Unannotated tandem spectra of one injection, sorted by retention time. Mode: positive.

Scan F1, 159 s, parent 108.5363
"mz","Abund"
"87.0042","100"
"98.0155","86"
"88.0216","83"
"96.0050","83"
"97.0265","64"

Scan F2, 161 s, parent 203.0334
"mz","Abund"
"143.9971","100"
"162.0054","60"
"178.9775","48"
"181.0154","46"
"180.0163","45"
"198.0078","45"
"126.0440","42"
"184.0803","40"
"105.0285","38"
"158.0012","35"

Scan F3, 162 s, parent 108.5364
"mz","Abund"
"95.0295","100"
"93.0590","89"
"97.0324","88"
"98.0102","75"
"88.0887","21"

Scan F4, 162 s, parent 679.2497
"mz","Abund"
"365.1352","100"
"337.1065","51"
"338.1049","26"
"366.1402","11"
"438.0414","11"
"436.9935","10"
"504.5336","10"
"425.0032","10"
"211.1093","9"
"550.4177","9"

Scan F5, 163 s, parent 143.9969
"mz","Abund"
"125.9850","100"
"104.0089","75"
"107.0225","55"
"125.0967","55"
"119.0175","41"
"95.0896","37"
"121.9637","37"
"106.9628","32"
"122.0139","32"
"130.9979","32"

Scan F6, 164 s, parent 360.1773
"mz","Abund"
"163.0763","100"
"105.0334","35"
"337.3935","24"
"327.2275","20"
"282.0864","19"
"281.9929","19"
"233.0757","19"
"179.1078","18"
"164.0789","17"
"165.0813","17"

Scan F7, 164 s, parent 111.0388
"mz","Abund"
"97.0282","100"
"87.0024","38"
"88.0241","38"
"100.0143","38"
"106.0375","38"
"79.0145","34"
"94.0630","34"
"89.9930","33"
"99.0084","33"
"98.9929","30"

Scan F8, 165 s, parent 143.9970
"mz","Abund"
"143.9977","100"
"84.9590","77"
"104.0078","61"
"109.0311","49"
"114.9662","49"
"131.9577","48"
"133.9798","48"
"97.0971","45"
"105.0347","42"
"85.9614","40"

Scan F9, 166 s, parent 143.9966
"mz","Abund"
"84.9591","100"
"120.9865","73"
"125.9849","71"
"122.0229","63"
"127.0406","59"
"124.0453","57"
"105.0305","52"
"115.9960","52"
"85.9670","51"
"109.1038","51"

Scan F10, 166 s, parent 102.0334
"mz","Abund"
"88.0225","100"
"79.0174","58"
"80.0428","12"
"100.0403","12"
"95.9641","12"
"97.0286","11"
"90.9973","10"
"79.0657","9"
"78.9791","8"
"93.1147","4"

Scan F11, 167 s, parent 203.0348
"mz","Abund"
"143.9994","100"
"101.9483","55"
"177.0729","47"
"192.0965","46"
"116.9638","41"
"186.0169","41"
"201.1791","39"
"179.9818","38"
"128.9490","35"
"137.0627","34"

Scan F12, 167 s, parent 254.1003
"mz","Abund"
"172.0968","100"
"254.0971","69"
"181.0876","37"
"87.0450","32"
"123.1161","31"
"249.0513","28"
"86.0573","27"
"117.0928","27"
"107.0821","27"
"116.9637","26"

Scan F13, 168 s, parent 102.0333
"mz","Abund"
"88.0223","100"
"84.9592","75"
"97.0265","67"
"79.0205","63"
"91.0276","37"
"80.0197","27"
"98.9434","19"
"89.0318","10"
"100.0818","6"
"100.0997","5"

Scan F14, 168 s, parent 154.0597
"mz","Abund"
"154.0596","100"
"127.0350","16"
"141.0493","9"
"109.1007","6"
"145.0158","5"
"151.0386","4"
"118.0348","4"
"143.0339","4"
"94.0648","3"
"121.0468","3"

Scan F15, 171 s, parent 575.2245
"mz","Abund"
"337.1015","100"
"365.1382","57"
"261.1077","41"
"338.1096","20"
"307.1107","17"
"442.9193","17"
"467.9503","15"
"470.0256","15"
"368.0114","15"
"309.9679","14"

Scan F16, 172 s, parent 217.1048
"mz","Abund"
"217.1069","100"
"111.0393","33"
"158.0733","32"
"173.0822","30"
"182.0895","30"
"170.9750","29"
"92.9497","28"
"105.0357","26"
"182.1109","26"
"160.9915","25"

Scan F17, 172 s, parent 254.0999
"mz","Abund"
"254.1031","100"
"172.0976","82"
"163.0744","49"
"217.0609","46"
"210.1166","35"
"216.0603","34"
"117.0884","31"
"99.0640","31"
"233.0699","29"
"213.0142","26"

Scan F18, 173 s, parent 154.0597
"mz","Abund"
"154.0603","100"
"127.0358","23"
"105.0340","8"
"141.0527","7"
"151.0357","6"
"140.0511","5"
"83.0862","4"
"137.1000","4"
"143.0624","4"
"95.0838","4"

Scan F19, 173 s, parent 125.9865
"mz","Abund"
"84.9618","100"
"110.0214","52"
"115.0280","51"
"101.0308","46"
"79.0568","42"
"120.9798","37"
"108.0657","36"
"115.9403","35"
"84.9762","34"
"109.0601","34"

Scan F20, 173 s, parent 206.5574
"mz","Abund"
"125.9833","100"
"204.0500","89"
"105.0316","73"
"179.0040","71"
"151.9719","61"
"143.9961","54"
"84.9633","54"
"135.0520","51"
"146.0864","51"
"191.0644","51"

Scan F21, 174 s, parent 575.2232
"mz","Abund"
"337.1068","100"
"365.1353","67"
"338.1089","54"
"366.1369","27"
"261.1084","26"
"255.0864","20"
"209.2214","20"
"405.6609","20"
"284.0264","18"
"395.4863","18"

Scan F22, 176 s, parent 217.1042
"mz","Abund"
"217.1079","100"
"105.0342","37"
"158.0784","27"
"193.1033","27"
"204.0513","26"
"171.0998","25"
"191.0615","24"
"99.0838","24"
"195.0467","23"
"144.0223","23"

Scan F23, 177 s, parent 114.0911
"mz","Abund"
"114.0912","100"
"96.0790","4"

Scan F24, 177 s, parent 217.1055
"mz","Abund"
"217.1039","100"
"195.0475","44"
"105.0347","28"
"160.9911","19"
"186.0466","19"
"172.0973","18"
"209.0603","17"
"212.9824","17"
"162.0047","15"
"184.1153","15"

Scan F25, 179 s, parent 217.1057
"mz","Abund"
"217.1049","100"
"105.0323","34"
"197.0141","27"
"194.0743","21"
"160.9940","20"
"182.1458","20"
"184.0047","19"
"186.1143","19"
"156.9781","18"
"172.0973","18"

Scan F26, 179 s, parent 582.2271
"mz","Abund"
"337.1030","100"
"268.1155","84"
"267.1642","37"
"201.0520","27"
"519.5882","26"
"363.0394","26"
"339.1119","24"
"231.9630","24"
"339.2144","24"
"372.6522","22"

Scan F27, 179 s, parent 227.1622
"mz","Abund"
"105.0332","100"
"211.0996","50"
"167.0412","47"
"186.1161","43"
"119.0847","42"
"162.0401","42"
"213.9351","42"
"149.0631","39"
"204.9441","38"
"91.0541","36"

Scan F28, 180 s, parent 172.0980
"mz","Abund"
"172.0996","100"
"87.0442","66"
"132.0056","58"
"155.1055","51"
"150.0132","49"
"109.0974","47"
"162.0554","46"
"161.0601","41"
"98.9710","34"
"158.9898","31"

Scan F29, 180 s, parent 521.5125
"mz","Abund"
"337.1053","100"
"518.9252","90"
"229.0742","71"
"185.0905","67"
"489.0902","66"
"509.9740","66"
"281.1454","64"
"464.2288","62"
"508.1483","62"
"330.0466","61"

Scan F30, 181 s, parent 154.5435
"mz","Abund"
"137.0184","100"
"105.0346","83"
"143.0314","55"
"143.0552","54"
"130.9774","41"
"127.0337","40"
"113.9625","37"
"97.0265","37"
"136.9835","31"
"140.9254","27"

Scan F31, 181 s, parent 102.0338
"mz","Abund"
"97.0285","100"
"88.0233","84"
"79.0177","52"
"91.0295","39"
"100.0344","37"
"87.0302","36"
"89.0299","33"
"99.0225","30"
"98.0239","30"
"84.9620","23"

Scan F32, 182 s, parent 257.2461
"mz","Abund"
"163.0744","100"
"215.9611","73"
"230.0714","70"
"212.1013","65"
"228.0584","62"
"164.0789","61"
"219.2135","60"
"230.0503","58"
"114.0938","56"
"123.1148","55"

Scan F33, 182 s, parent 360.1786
"mz","Abund"
"163.0752","100"
"164.0787","63"
"275.1704","40"
"250.0972","37"
"114.0959","33"
"303.1591","32"
"239.1121","31"
"306.9964","31"
"143.1076","29"
"211.0487","29"

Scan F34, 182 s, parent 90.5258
"mz","Abund"
"88.0229","100"
"88.7750","44"
"88.0851","25"

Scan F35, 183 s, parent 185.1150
"mz","Abund"
"185.1146","100"
"163.1142","99"
"162.0028","57"
"181.1199","55"
"84.9661","50"
"145.1365","49"
"154.0650","48"
"145.9334","47"
"183.0730","46"
"105.0330","45"

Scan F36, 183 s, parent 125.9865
"mz","Abund"
"84.9586","100"
"83.0519","51"
"81.0349","40"
"124.0520","34"
"125.9883","30"
"102.9666","26"
"108.9128","18"
"85.9633","15"

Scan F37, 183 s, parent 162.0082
"mz","Abund"
"105.0331","100"
"162.0071","91"
"139.9811","73"
"143.9976","59"
"84.9616","50"
"138.0445","50"
"97.9945","48"
"128.0453","48"
"125.1039","42"
"127.0909","42"

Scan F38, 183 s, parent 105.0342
"mz","Abund"
"105.0329","100"
"102.0286","27"
"86.0684","26"
"90.0205","24"
"77.0405","23"

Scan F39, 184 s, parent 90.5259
"mz","Abund"
"88.0231","100"
"79.0163","42"
"81.5189","37"
"79.5190","29"

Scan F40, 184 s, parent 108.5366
"mz","Abund"
"97.0285","100"
"87.0046","96"
"98.0142","64"
"81.0725","62"
"106.0355","55"
"102.9504","13"

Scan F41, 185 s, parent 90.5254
"mz","Abund"
"88.0234","100"
"79.0170","84"
"88.0045","26"
"85.9282","16"
"87.9880","16"

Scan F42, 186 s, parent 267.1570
"mz","Abund"
"267.1549","100"
"172.0984","51"
"125.0948","38"
"242.2025","37"
"105.0325","30"
"167.0643","30"
"113.1295","29"
"184.0075","29"
"245.1322","29"
"209.1130","28"

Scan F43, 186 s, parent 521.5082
"mz","Abund"
"498.4945","100"
"337.1065","90"
"453.2342","83"
"354.0646","69"
"249.0449","68"
"383.4568","63"
"507.5003","63"
"344.0099","62"
"480.4759","62"
"493.8636","62"

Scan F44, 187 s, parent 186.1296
"mz","Abund"
"163.1117","100"
"99.0443","82"
"162.0074","82"
"155.0487","76"
"127.0751","71"
"181.1329","71"
"147.0710","69"
"180.0217","57"
"164.1146","56"
"186.1277","56"

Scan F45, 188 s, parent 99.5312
"mz","Abund"
"79.0197","100"
"90.5048","50"
"97.0284","39"
"88.0365","11"

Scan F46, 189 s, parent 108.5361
"mz","Abund"
"97.0268","100"
"87.0042","99"
"79.0215","58"
"84.9578","28"

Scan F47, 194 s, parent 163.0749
"mz","Abund"
"105.0336","100"
"163.0783","90"
"145.0031","61"
"98.9553","54"
"140.0677","54"
"139.9824","48"
"101.0988","45"
"160.9992","44"
"143.9556","41"
"141.9791","41"

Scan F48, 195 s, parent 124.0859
"mz","Abund"
"124.0870","100"
"102.0225","25"

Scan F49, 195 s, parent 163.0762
"mz","Abund"
"105.0336","100"
"139.9810","52"
"156.0306","43"
"137.0700","40"
"149.0620","40"
"152.0823","33"
"128.0497","32"
"116.0303","31"
"100.9889","31"
"145.0167","30"

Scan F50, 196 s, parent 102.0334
"mz","Abund"
"88.0224","100"
"79.0167","64"
"97.0299","62"
"80.0339","27"
"84.9597","21"
"91.0257","18"
"89.9628","12"
"88.9042","6"
"88.8911","5"
"100.0301","5"

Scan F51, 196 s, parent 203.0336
"mz","Abund"
"162.0083","100"
"180.0162","50"
"84.9579","49"
"176.0380","38"
"143.9967","35"
"197.0159","35"
"97.9922","34"
"121.0958","33"
"141.0341","33"
"153.0818","31"

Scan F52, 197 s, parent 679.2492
"mz","Abund"
"365.1363","100"
"337.1075","28"
"366.1436","28"
"464.0664","13"
"338.1047","12"
"529.4130","10"
"306.0184","10"
"580.5172","9"
"216.2125","9"
"433.1453","9"

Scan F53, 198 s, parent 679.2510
"mz","Abund"
"365.1358","100"
"337.1058","67"
"366.1386","26"
"670.3149","10"
"365.2098","9"
"434.0809","9"
"496.9706","9"
"416.1922","9"
"543.4435","9"
"343.7484","9"

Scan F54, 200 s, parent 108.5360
"mz","Abund"
"87.0042","100"
"92.9459","63"
"97.9884","54"
"87.0283","33"
"100.0420","24"

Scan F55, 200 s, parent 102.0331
"mz","Abund"
"88.0236","100"
"79.0175","38"
"97.0292","22"
"84.9615","14"
"91.0262","10"
"97.0049","10"
"90.0174","9"
"100.0331","9"
"84.0112","9"
"89.0279","7"

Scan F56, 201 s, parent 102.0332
"mz","Abund"
"88.0227","100"
"79.0173","44"
"97.0288","18"
"93.9876","6"
"89.0223","6"
"96.8874","6"
"91.0235","6"
"100.0333","5"
"84.9633","4"

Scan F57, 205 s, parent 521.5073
"mz","Abund"
"498.4951","100"
"212.0926","77"
"95.0101","76"
"321.9264","75"
"490.7185","75"
"499.0068","72"
"283.0356","71"
"406.0776","71"
"273.1064","70"
"354.9669","69"

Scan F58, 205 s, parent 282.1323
"mz","Abund"
"186.1090","100"
"282.1307","73"
"97.0657","66"
"139.1163","66"
"216.9586","65"
"247.1160","60"
"233.0727","59"
"160.9891","56"
"81.0671","55"
"239.1859","55"

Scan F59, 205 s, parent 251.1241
"mz","Abund"
"251.1253","100"
"141.0954","68"
"156.0901","62"
"219.1340","62"
"247.0816","59"
"169.1162","57"
"160.9941","55"
"228.9660","53"
"230.1619","52"
"229.0773","51"

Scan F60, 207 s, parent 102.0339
"mz","Abund"
"88.0230","100"
"79.0171","72"
"97.0289","68"
"100.0337","20"
"84.9579","18"
"89.0270","13"
"91.0260","12"
"96.0186","9"
"92.9459","7"
"87.9246","7"

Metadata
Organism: Homo sapiens
Mass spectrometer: maXis (Bruker Daltonics maXis series)
Preparation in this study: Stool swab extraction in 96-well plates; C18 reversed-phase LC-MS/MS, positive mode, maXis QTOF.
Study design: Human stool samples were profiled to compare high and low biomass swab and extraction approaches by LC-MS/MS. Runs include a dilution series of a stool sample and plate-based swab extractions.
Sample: material: human stool
Title: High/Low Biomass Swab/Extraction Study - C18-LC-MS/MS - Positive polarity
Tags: HighBiomass, LowBiomass
MassIVE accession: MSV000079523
